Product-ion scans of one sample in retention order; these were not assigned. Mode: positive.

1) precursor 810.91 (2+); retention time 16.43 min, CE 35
mass/charge: 665.85,666.48,680.04,681.02,722.69,727.77,736.56,737.44,787.90,788.63,793.23,1065.54,1164.58,1165.58,1221.69,1222.61
I: 68,96,512,69,126,43,999,107,129,92,74,83,178,120,80,42

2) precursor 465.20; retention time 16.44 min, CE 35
mass/charge: 201.10,219.20,348.20,429.15,447.19
I: 54,110,141,130,999

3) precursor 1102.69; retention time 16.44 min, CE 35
mass/charge: 339.27,485.28,486.27,487.21,504.31,599.38,607.41,608.37,632.25,647.31,648.36,665.33,666.32,874.51,892.48,893.34,971.59,989.50,1043.59,1044.51,1083.95,1084.65
I: 71,191,231,100,69,54,66,77,54,288,388,965,999,53,159,96,76,63,99,289,183,401

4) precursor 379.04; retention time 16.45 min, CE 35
mass/charge: 310.04,311.03
I: 318,999

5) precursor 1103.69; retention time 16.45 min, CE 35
mass/charge: 339.34,459.09,485.46,486.34,487.42,504.47,506.25,608.44,609.54,647.37,648.29,649.34,665.25,666.27,667.37,747.13,893.47,894.35,1044.53,1045.52,1075.69,1085.59
I: 44,42,110,150,141,43,43,69,49,76,229,145,299,999,748,52,133,104,50,306,93,448

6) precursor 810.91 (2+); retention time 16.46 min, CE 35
mass/charge: 665.90,666.65,680.06,680.91,722.62,727.72,736.60,737.42,788.10,793.17,793.92,1065.50,1164.48,1165.53,1221.64
I: 74,55,490,69,119,42,999,103,164,84,54,75,178,83,76

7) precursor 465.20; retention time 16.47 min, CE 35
mass/charge: 201.18,219.18,348.19,429.21,447.16
I: 59,90,116,128,999

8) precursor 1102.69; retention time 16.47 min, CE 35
mass/charge: 339.31,357.17,391.35,485.31,486.24,487.28,514.41,607.30,608.35,647.34,648.29,665.35,666.34,860.48,892.40,893.44,971.53,1043.41,1044.53,1074.48,1083.71,1084.69
I: 91,52,42,129,229,59,46,97,72,274,252,935,999,46,108,93,127,69,239,49,111,559

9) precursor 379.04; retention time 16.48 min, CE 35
mass/charge: 310.08,310.97
I: 350,999

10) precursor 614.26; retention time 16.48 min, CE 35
mass/charge: 314.32,332.22,339.49,382.12,400.19,401.21,432.89,449.32,451.39,456.00,457.23,470.29,537.92,556.91,562.97,572.71,576.28,591.29,595.13,596.34,597.35,601.97
I: 214,171,85,82,116,152,166,168,170,89,114,83,346,82,184,127,105,132,254,672,110,999

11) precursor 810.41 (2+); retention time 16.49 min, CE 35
mass/charge: 665.82,666.63,680.12,680.92,722.61,723.54,727.93,736.37,737.04,788.09,788.88,792.78,793.52,794.29,801.70,994.54,1065.43,1066.51,1164.58,1165.56,1221.55,1222.57
I: 156,120,806,74,171,44,61,999,811,289,52,47,88,54,63,117,138,54,272,176,95,66

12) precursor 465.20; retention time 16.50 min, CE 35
mass/charge: 201.19,219.19,348.19,429.13,447.17
I: 59,84,119,127,999

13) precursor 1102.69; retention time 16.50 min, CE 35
mass/charge: 339.21,372.27,391.41,485.35,486.33,487.39,607.37,608.36,633.43,647.28,648.37,665.24,666.33,834.47,891.73,892.57,971.50,989.41,1044.50,1074.59,1083.98,1084.69
I: 73,48,54,190,153,50,103,84,53,260,288,871,999,74,58,99,72,75,294,60,93,382

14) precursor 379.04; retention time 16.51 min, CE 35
mass/charge: 310.00,310.98
I: 331,999

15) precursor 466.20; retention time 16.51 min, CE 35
mass/charge: 219.11,348.15,349.18,430.18,447.15,448.15
I: 75,54,97,120,306,999

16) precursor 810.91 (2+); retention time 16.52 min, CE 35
mass/charge: 666.05,680.12,681.01,722.39,723.02,727.58,736.62,737.42,788.15,793.25,801.69,994.52,1065.56,1164.58,1165.65,1221.58,1222.57
I: 147,471,71,65,73,60,999,118,156,84,43,52,86,170,66,53,46

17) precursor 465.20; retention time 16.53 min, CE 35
mass/charge: 201.22,219.19,348.20,429.16,447.16
I: 57,103,140,121,999

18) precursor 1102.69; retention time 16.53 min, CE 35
mass/charge: 339.21,485.26,486.33,487.28,504.25,514.37,607.50,608.42,647.24,648.24,665.32,666.29,834.48,891.34,892.43,893.31,971.59,989.51,1043.46,1044.49,1083.65,1084.60
I: 81,191,177,59,45,41,104,60,303,191,999,753,43,63,114,43,51,40,89,170,210,291

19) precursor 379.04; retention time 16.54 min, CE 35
mass/charge: 309.99,311.00
I: 346,999

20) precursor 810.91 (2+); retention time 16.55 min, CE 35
mass/charge: 666.19,679.89,680.51,722.67,728.08,736.41,737.02,788.18,788.97,793.36,994.47,1065.45,1066.54,1164.54,1165.55,1221.55,1222.55
I: 161,455,380,230,98,999,759,310,59,146,41,118,70,265,162,167,96

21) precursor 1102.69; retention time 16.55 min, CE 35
mass/charge: 339.29,485.31,486.33,487.40,514.32,607.39,608.42,632.45,647.28,648.30,665.32,666.30,891.37,892.33,893.38,970.31,971.38,989.48,1043.58,1044.53,1083.56,1084.66
I: 94,236,247,51,52,77,96,51,282,244,999,897,72,132,88,75,75,57,108,214,126,338

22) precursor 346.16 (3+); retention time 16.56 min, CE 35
mass/charge: 298.00,307.18,313.41,319.30,331.01,437.54,446.36,460.42,469.42
I: 52,68,42,71,440,68,156,267,999

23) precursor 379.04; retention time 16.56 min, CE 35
mass/charge: 309.99,311.00
I: 295,999

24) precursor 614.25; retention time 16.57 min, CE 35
mass/charge: 314.19,399.63,400.42,438.25,451.39,452.31,459.39,485.39,493.42,508.09,557.49,558.69,564.63,567.07,581.53,582.54,588.03,590.76,596.32,597.01,601.71,605.35
I: 781,480,455,219,696,587,295,190,166,175,241,250,486,593,400,160,191,384,835,999,401,583

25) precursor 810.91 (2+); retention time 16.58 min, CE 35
mass/charge: 308.30,666.04,679.84,680.56,722.62,727.99,736.34,736.98,787.84,788.47,793.23,794.08,801.76,994.42,1065.56,1066.52,1164.56,1165.62,1221.54,1222.51
I: 48,322,510,400,165,84,999,953,193,181,193,49,97,68,120,77,319,149,123,78

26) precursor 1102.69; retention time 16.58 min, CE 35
mass/charge: 339.24,391.31,485.36,486.32,607.19,608.33,632.33,647.30,648.33,665.32,666.32,891.31,892.48,970.50,989.36,1043.40,1044.54,1074.51,1083.50,1084.52
I: 107,40,217,205,93,69,61,320,135,999,671,53,129,41,49,140,157,43,163,349

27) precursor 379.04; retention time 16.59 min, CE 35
mass/charge: 310.01,311.00
I: 269,999

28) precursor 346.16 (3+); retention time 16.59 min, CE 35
mass/charge: 298.02,307.33,313.27,325.00,331.02,410.69,437.26,446.43,460.18,460.79,469.40
I: 119,58,41,60,586,46,40,233,226,134,999

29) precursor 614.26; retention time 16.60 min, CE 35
mass/charge: 225.91,310.47,398.23,399.25,448.56,450.25,456.42,482.69,484.19,488.29,526.65,528.46,539.13,540.02,549.25,567.50,588.37,591.19,591.98,596.56,597.44,598.41
I: 305,269,266,308,277,326,158,270,501,189,140,177,169,220,355,384,306,221,455,999,703,483

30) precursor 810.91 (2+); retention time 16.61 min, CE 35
mass/charge: 666.11,679.91,680.56,722.70,723.59,727.33,728.18,736.33,737.08,788.13,793.26,794.20,801.78,994.50,1065.45,1066.61,1164.58,1165.55,1221.61,1222.59
I: 172,515,398,160,49,44,80,999,893,337,123,72,74,77,127,58,286,210,110,61

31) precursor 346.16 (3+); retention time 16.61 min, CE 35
mass/charge: 297.96,307.30,331.00,437.46,446.44,460.42,469.46,470.30
I: 131,53,561,45,245,390,999,47

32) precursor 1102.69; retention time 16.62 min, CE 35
mass/charge: 339.28,391.30,485.28,486.22,487.28,607.34,608.40,619.40,647.32,648.29,665.36,666.40,834.35,891.42,892.53,893.45,971.47,989.55,1043.40,1044.40,1083.65,1084.66
I: 74,57,183,233,54,89,91,58,357,242,999,706,44,48,110,65,56,61,110,194,250,416

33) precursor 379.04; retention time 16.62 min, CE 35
mass/charge: 309.98,310.96
I: 292,999

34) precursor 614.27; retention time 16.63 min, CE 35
mass/charge: 312.38,314.24,399.38,400.48,401.41,438.31,448.32,450.22,452.49,465.02,466.50,496.86,524.78,539.40,567.33,572.88,579.08,582.35,582.96,588.41,596.22,597.09
I: 209,311,255,739,964,875,269,630,433,237,323,242,376,410,484,212,385,375,200,690,669,999

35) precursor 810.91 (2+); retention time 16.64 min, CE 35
mass/charge: 308.28,665.87,666.51,680.07,680.94,722.68,723.45,727.81,728.52,736.40,737.04,788.15,793.10,802.08,994.41,1065.58,1066.50,1164.57,1165.60,1221.57,1222.66
I: 44,123,122,780,82,193,42,77,41,999,946,331,107,41,56,122,46,282,157,109,59

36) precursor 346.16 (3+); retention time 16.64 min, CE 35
mass/charge: 297.97,307.27,313.29,331.05,410.95,437.49,446.41,460.38,469.46
I: 88,97,71,594,44,41,240,352,999

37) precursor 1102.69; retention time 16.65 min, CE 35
mass/charge: 339.21,485.25,486.30,607.26,608.39,647.35,648.38,665.28,666.42,745.27,860.40,891.35,892.39,893.30,971.60,988.88,989.67,1043.88,1044.63,1074.56,1083.77,1084.62
I: 76,235,182,70,73,230,270,999,931,44,51,50,113,93,46,44,53,96,197,46,107,354

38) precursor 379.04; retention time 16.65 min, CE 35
mass/charge: 310.01,311.02
I: 297,999

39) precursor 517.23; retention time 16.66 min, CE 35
mass/charge: 223.21,228.80,274.96,355.15,385.23,386.39,391.97,401.01,402.17,424.75,427.91,430.35,447.40,455.45,459.25,464.36,468.26,471.49,480.19,485.95,497.66,508.19
I: 420,60,86,164,999,283,77,83,61,60,50,180,60,136,213,95,68,179,54,71,160,91

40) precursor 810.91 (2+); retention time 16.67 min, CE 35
mass/charge: 308.27,439.24,666.10,679.77,680.46,722.46,723.11,727.65,736.39,736.99,788.13,792.83,793.54,801.66,994.45,1065.49,1066.55,1164.58,1165.55,1221.59,1222.68
I: 54,41,224,497,345,158,74,84,999,672,301,70,131,45,52,113,64,300,156,109,63

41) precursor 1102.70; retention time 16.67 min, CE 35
mass/charge: 339.33,485.34,486.32,487.29,504.30,536.32,607.37,608.39,647.33,648.37,665.28,666.38,834.48,891.41,892.38,893.43,971.30,1043.47,1044.49,1074.68,1083.65,1084.71
I: 62,277,305,54,44,53,65,81,255,301,940,999,52,59,126,46,79,76,231,56,183,463

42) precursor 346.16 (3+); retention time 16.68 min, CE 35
mass/charge: 297.98,307.33,313.31,330.98,410.77,437.54,446.41,460.42,469.41
I: 107,86,90,532,48,48,211,355,999

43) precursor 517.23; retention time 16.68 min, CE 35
mass/charge: 156.35,223.18,261.25,298.12,319.40,367.18,378.30,385.18,389.36,401.18,409.45,419.31,433.64,445.25,459.16,468.22,469.47,477.97,481.22,484.23,487.32,499.15
I: 50,291,51,125,80,121,92,999,66,128,53,66,70,159,243,292,68,72,118,51,56,125

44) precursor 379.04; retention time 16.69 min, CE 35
mass/charge: 309.93,310.93
I: 297,999

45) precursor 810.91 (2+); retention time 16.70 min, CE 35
mass/charge: 538.24,666.12,679.86,680.52,722.70,727.91,736.32,737.03,787.86,788.49,793.38,801.63,994.51,1065.50,1066.54,1164.54,1165.59,1166.65,1221.56,1222.66
I: 48,174,538,390,246,101,922,999,167,189,124,65,72,155,67,302,150,55,91,63

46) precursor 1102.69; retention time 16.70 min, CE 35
mass/charge: 339.32,485.34,486.34,487.21,504.46,607.35,608.31,647.32,648.33,665.27,666.35,745.33,746.31,891.32,892.47,893.52,971.49,988.56,1043.43,1044.43,1083.63,1084.65
I: 81,211,140,48,44,108,61,358,190,999,756,44,49,103,107,55,43,40,79,162,177,295

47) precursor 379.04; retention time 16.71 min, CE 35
mass/charge: 310.04,311.03
I: 313,999

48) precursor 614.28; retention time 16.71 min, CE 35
mass/charge: 196.01,236.49,243.13,267.28,356.12,414.97,439.65,448.98,452.38,456.36,467.63,484.20,498.97,512.42,540.20,554.09,558.89,586.37,591.44,596.43,597.05,605.49
I: 209,179,131,143,206,182,320,291,226,192,129,543,160,243,248,159,360,123,743,999,552,273

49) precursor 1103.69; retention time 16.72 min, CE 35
mass/charge: 485.33,486.41,487.40,488.41,607.33,608.41,647.37,648.42,649.39,665.41,666.35,667.33,747.27,835.50,892.60,893.58,894.54,971.48,990.58,1045.48,1084.84,1085.63
I: 226,284,87,79,47,126,93,250,155,398,999,751,63,46,75,105,61,63,76,277,87,405

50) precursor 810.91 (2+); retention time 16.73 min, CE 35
mass/charge: 308.35,456.29,666.12,679.83,680.55,722.69,727.78,736.33,737.07,788.14,793.66,801.59,994.48,1065.46,1066.46,1164.59,1165.60,1166.58,1221.56,1222.58
I: 62,45,204,505,434,288,171,999,949,312,122,69,61,119,77,296,163,46,134,109

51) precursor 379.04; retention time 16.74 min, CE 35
mass/charge: 310.11,311.04
I: 333,999

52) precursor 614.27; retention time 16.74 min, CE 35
mass/charge: 315.37,398.33,451.30,452.32,482.38,488.36,511.36,526.06,531.13,539.31,542.21,544.90,548.34,552.75,555.46,567.68,591.77,596.49,597.44,600.05,604.41,605.20
I: 241,253,224,243,483,285,353,276,477,375,198,340,201,230,403,451,206,999,530,595,254,570

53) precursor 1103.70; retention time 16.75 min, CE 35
mass/charge: 485.33,486.30,487.25,538.50,608.33,633.59,647.32,648.20,649.31,665.30,666.33,667.40,747.54,834.50,892.83,893.53,894.31,972.58,990.53,1044.44,1045.52,1085.49
I: 110,255,154,69,182,67,124,421,252,618,999,944,65,92,76,224,63,58,84,120,259,704

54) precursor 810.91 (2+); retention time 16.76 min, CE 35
mass/charge: 666.12,680.05,680.93,722.66,727.74,736.34,737.02,788.13,788.97,793.21,793.95,801.82,994.50,1065.51,1066.51,1164.67,1165.65,1166.53,1221.63,1222.72
I: 230,785,107,197,66,999,724,348,60,132,76,60,93,147,66,303,149,47,124,75

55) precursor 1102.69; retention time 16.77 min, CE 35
mass/charge: 339.20,391.24,485.30,486.31,487.44,504.39,505.37,607.24,608.38,633.52,647.36,648.33,665.33,666.37,745.37,892.49,893.29,971.50,989.29,1044.47,1083.90,1084.72
I: 65,86,190,202,60,53,46,111,98,47,314,335,829,999,56,158,101,83,58,350,103,510

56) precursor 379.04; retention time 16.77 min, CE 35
mass/charge: 310.01,310.96
I: 312,999

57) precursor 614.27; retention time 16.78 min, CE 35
mass/charge: 301.78,398.31,399.12,401.41,402.51,450.95,451.65,452.39,458.11,508.13,514.38,539.38,547.78,555.50,566.44,567.87,570.31,576.11,591.31,595.27,596.61,606.55
I: 193,108,85,152,91,112,146,146,82,113,89,146,123,103,99,143,120,164,802,85,999,136

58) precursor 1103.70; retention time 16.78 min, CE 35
mass/charge: 339.28,485.25,486.33,487.28,607.35,608.35,609.28,647.25,648.39,649.46,665.31,666.34,667.36,747.47,891.99,893.47,894.36,972.44,990.35,1045.51,1084.59,1085.74
I: 95,105,199,112,64,91,95,118,340,183,401,999,886,60,54,166,77,89,96,237,136,502

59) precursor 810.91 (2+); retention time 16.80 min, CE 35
mass/charge: 666.09,671.56,680.11,681.07,722.39,723.16,727.65,736.57,737.42,788.11,793.19,801.75,994.49,1065.45,1164.56,1165.59,1221.54,1222.58
I: 134,45,504,61,79,64,50,999,128,196,80,54,45,89,196,103,65,49

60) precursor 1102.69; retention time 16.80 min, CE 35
mass/charge: 339.19,485.34,486.32,487.24,504.36,607.36,608.32,647.28,648.43,665.32,666.40,835.63,891.53,892.41,893.39,970.58,971.63,1043.37,1044.48,1074.61,1083.66,1084.69
I: 67,193,224,60,87,116,72,338,203,999,739,46,45,99,85,44,79,125,181,42,184,402

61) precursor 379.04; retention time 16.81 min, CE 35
mass/charge: 309.97,310.97
I: 300,999

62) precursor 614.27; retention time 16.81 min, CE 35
mass/charge: 195.26,399.67,401.33,425.11,440.56,451.17,453.24,464.28,484.36,493.41,526.20,538.51,555.57,556.51,558.07,560.22,582.57,588.12,590.97,596.42,600.27,601.25
I: 72,79,66,66,68,69,94,85,101,85,105,61,70,68,148,212,134,75,288,999,97,66

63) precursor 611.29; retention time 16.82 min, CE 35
mass/charge: 195.10,196.09,236.13,365.37,366.29,367.29,368.33,369.30,397.33,398.33,399.31,436.21,437.26,448.28,449.27,450.31,578.32,579.30,593.26
I: 144,78,68,52,120,44,49,107,434,930,230,69,137,411,999,275,302,122,53

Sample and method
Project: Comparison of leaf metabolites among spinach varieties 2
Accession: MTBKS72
